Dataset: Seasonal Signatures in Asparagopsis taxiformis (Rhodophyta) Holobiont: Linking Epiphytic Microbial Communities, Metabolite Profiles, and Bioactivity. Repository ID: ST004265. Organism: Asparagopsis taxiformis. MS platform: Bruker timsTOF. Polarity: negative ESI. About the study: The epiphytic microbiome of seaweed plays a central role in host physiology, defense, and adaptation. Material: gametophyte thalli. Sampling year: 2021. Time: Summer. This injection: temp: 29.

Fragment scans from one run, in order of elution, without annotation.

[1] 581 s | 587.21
| m/z | rel. int. |
|---|---|
| 112.99 | 87 |
| 255.23 | 999 |
| 256.24 | 155 |
| 257.24 | 38 |
| 281.25 | 57 |
| 282.25 | 62 |
| 533.35 | 40 |

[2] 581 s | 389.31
| m/z | rel. int. |
|---|---|
| 329.28 | 999 |
| 330.29 | 833 |

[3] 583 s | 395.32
| m/z | rel. int. |
|---|---|
| 395.39 | 999 |

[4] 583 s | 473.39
| m/z | rel. int. |
|---|---|
| 473.38 | 999 |

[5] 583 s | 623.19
| m/z | rel. int. |
|---|---|
| 126.91 | 233 |
| 165.05 | 245 |
| 295.27 | 999 |
| 296.46 | 245 |
| 569.22 | 233 |

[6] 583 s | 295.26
| m/z | rel. int. |
|---|---|
| 295.27 | 999 |

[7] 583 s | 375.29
| m/z | rel. int. |
|---|---|
| 281.25 | 999 |

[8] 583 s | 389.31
| m/z | rel. int. |
|---|---|
| 295.26 | 999 |
| 329.28 | 422 |

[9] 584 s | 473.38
| m/z | rel. int. |
|---|---|
| 473.18 | 134 |
| 473.39 | 999 |

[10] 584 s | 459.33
| m/z | rel. int. |
|---|---|
| 413.28 | 583 |
| 459.32 | 999 |

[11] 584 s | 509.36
| m/z | rel. int. |
|---|---|
| 126.90 | 820 |
| 205.16 | 803 |
| 311.23 | 714 |
| 322.85 | 678 |
| 433.27 | 678 |
| 434.26 | 714 |
| 509.27 | 999 |

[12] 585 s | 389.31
| m/z | rel. int. |
|---|---|
| 329.29 | 999 |

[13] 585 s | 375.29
| m/z | rel. int. |
|---|---|
| 299.05 | 999 |

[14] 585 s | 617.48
| m/z | rel. int. |
|---|---|
| 126.90 | 678 |
| 363.19 | 882 |
| 364.19 | 658 |
| 531.37 | 975 |
| 532.38 | 356 |
| 533.37 | 331 |
| 601.45 | 999 |
| 602.36 | 200 |
| 602.45 | 531 |
| 617.48 | 448 |

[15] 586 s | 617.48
| m/z | rel. int. |
|---|---|
| 126.91 | 300 |
| 221.15 | 250 |
| 362.43 | 161 |
| 363.19 | 550 |
| 364.19 | 284 |
| 531.37 | 584 |
| 601.46 | 999 |
| 602.40 | 174 |
| 602.45 | 300 |
| 617.46 | 169 |
| 617.49 | 203 |

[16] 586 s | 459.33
| m/z | rel. int. |
|---|---|
| 296.26 | 330 |
| 459.33 | 999 |

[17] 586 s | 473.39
| m/z | rel. int. |
|---|---|
| 219.09 | 310 |
| 427.31 | 253 |
| 473.38 | 999 |

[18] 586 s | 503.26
| m/z | rel. int. |
|---|---|
| 449.07 | 977 |
| 459.33 | 999 |

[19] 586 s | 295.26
| m/z | rel. int. |
|---|---|
| 295.27 | 999 |

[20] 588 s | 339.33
| m/z | rel. int. |
|---|---|
| 295.26 | 125 |
| 339.33 | 999 |

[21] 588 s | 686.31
| m/z | rel. int. |
|---|---|
| 126.91 | 326 |
| 134.90 | 164 |
| 312.29 | 213 |
| 641.57 | 999 |
| 642.58 | 297 |

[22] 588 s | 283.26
| m/z | rel. int. |
|---|---|
| 282.25 | 146 |
| 283.26 | 999 |

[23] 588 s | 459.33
| m/z | rel. int. |
|---|---|
| 459.33 | 999 |

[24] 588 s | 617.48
| m/z | rel. int. |
|---|---|
| 113.06 | 181 |
| 126.91 | 177 |
| 283.26 | 170 |
| 363.18 | 999 |
| 365.19 | 195 |
| 531.37 | 671 |
| 532.38 | 335 |
| 601.45 | 708 |
| 602.45 | 557 |
| 617.47 | 505 |

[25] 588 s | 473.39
| m/z | rel. int. |
|---|---|
| 473.38 | 999 |

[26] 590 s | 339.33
| m/z | rel. int. |
|---|---|
| 339.30 | 27 |
| 339.33 | 999 |

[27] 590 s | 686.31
| m/z | rel. int. |
|---|---|
| 126.90 | 816 |
| 312.29 | 711 |
| 313.29 | 380 |
| 535.35 | 317 |
| 641.57 | 999 |
| 642.57 | 619 |

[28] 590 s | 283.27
| m/z | rel. int. |
|---|---|
| 221.07 | 165 |
| 283.26 | 999 |

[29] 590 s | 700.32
| m/z | rel. int. |
|---|---|
| 239.13 | 108 |
| 280.12 | 105 |
| 312.29 | 864 |
| 313.29 | 264 |
| 395.33 | 108 |
| 476.28 | 171 |
| 496.29 | 235 |
| 497.29 | 108 |
| 516.29 | 219 |
| 641.57 | 999 |
| 642.58 | 277 |

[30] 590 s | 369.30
| m/z | rel. int. |
|---|---|
| 368.36 | 999 |

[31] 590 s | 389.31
| m/z | rel. int. |
|---|---|
| 195.07 | 954 |
| 329.29 | 999 |

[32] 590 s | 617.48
| m/z | rel. int. |
|---|---|
| 109.00 | 178 |
| 116.93 | 220 |
| 126.91 | 153 |
| 363.18 | 633 |
| 364.19 | 199 |
| 391.33 | 132 |
| 531.35 | 149 |
| 531.37 | 949 |
| 532.38 | 384 |
| 533.38 | 153 |
| 601.45 | 999 |
| 602.46 | 427 |
| 603.42 | 139 |
| 617.49 | 217 |

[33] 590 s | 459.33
| m/z | rel. int. |
|---|---|
| 459.33 | 999 |

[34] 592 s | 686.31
| m/z | rel. int. |
|---|---|
| 116.93 | 196 |
| 126.90 | 449 |
| 134.90 | 152 |
| 312.29 | 999 |
| 313.29 | 169 |
| 496.29 | 145 |
| 516.29 | 145 |
| 641.57 | 854 |
| 642.58 | 263 |

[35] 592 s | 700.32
| m/z | rel. int. |
|---|---|
| 126.91 | 87 |
| 264.99 | 60 |
| 305.00 | 78 |
| 312.29 | 999 |
| 313.30 | 123 |
| 339.32 | 57 |
| 340.32 | 72 |
| 436.26 | 55 |
| 456.28 | 57 |
| 476.28 | 180 |
| 496.28 | 183 |
| 497.29 | 75 |
| 516.29 | 146 |
| 641.57 | 438 |
| 642.57 | 98 |
| 642.58 | 82 |

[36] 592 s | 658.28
| m/z | rel. int. |
|---|---|
| 126.90 | 999 |
| 312.29 | 579 |

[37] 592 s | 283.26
| m/z | rel. int. |
|---|---|
| 282.25 | 379 |
| 283.26 | 999 |

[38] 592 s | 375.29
| m/z | rel. int. |
|---|---|
| 330.29 | 999 |

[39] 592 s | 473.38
| m/z | rel. int. |
|---|---|
| 219.09 | 177 |
| 473.27 | 340 |
| 473.29 | 385 |
| 473.38 | 999 |

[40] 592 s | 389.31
| m/z | rel. int. |
|---|---|
| 329.29 | 999 |

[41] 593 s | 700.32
| m/z | rel. int. |
|---|---|
| 138.06 | 35 |
| 227.79 | 39 |
| 287.73 | 39 |
| 312.29 | 999 |
| 312.35 | 38 |
| 313.30 | 286 |
| 339.33 | 95 |
| 340.33 | 47 |
| 405.03 | 54 |
| 427.27 | 52 |
| 456.26 | 96 |
| 457.27 | 66 |
| 476.28 | 142 |
| 496.28 | 146 |
| 516.29 | 118 |
| 517.27 | 47 |
| 517.29 | 58 |
| 540.27 | 49 |
| 641.57 | 357 |
| 642.57 | 104 |
| 642.58 | 106 |

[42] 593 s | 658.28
| m/z | rel. int. |
|---|---|
| 126.90 | 999 |
| 284.26 | 418 |
| 313.29 | 350 |

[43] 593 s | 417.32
| m/z | rel. int. |
|---|---|
| 255.23 | 999 |

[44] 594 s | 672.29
| m/z | rel. int. |
|---|---|
| 116.93 | 157 |
| 126.91 | 97 |
| 169.64 | 80 |
| 255.23 | 73 |
| 282.28 | 117 |
| 284.26 | 230 |
| 339.33 | 999 |
| 340.33 | 825 |
| 341.34 | 153 |
| 448.24 | 82 |
| 468.25 | 77 |
| 488.26 | 94 |

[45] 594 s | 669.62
| m/z | rel. int. |
|---|---|
| 126.91 | 42 |
| 339.33 | 999 |
| 340.33 | 244 |
| 341.33 | 45 |

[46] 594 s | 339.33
| m/z | rel. int. |
|---|---|
| 115.14 | 6 |
| 339.33 | 999 |

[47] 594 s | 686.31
| m/z | rel. int. |
|---|---|
| 126.90 | 373 |
| 134.89 | 146 |
| 283.26 | 153 |
| 299.20 | 137 |
| 312.29 | 999 |
| 313.29 | 230 |
| 456.27 | 183 |
| 476.28 | 296 |
| 478.54 | 137 |
| 641.57 | 816 |
| 642.57 | 240 |

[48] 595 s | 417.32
| m/z | rel. int. |
|---|---|
| 255.23 | 783 |
| 255.24 | 862 |
| 365.17 | 999 |

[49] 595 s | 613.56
| m/z | rel. int. |
|---|---|
| 283.26 | 999 |
| 284.27 | 175 |

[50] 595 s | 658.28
| m/z | rel. int. |
|---|---|
| 312.29 | 771 |
| 612.33 | 999 |

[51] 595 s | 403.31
| m/z | rel. int. |
|---|---|
| 387.26 | 999 |
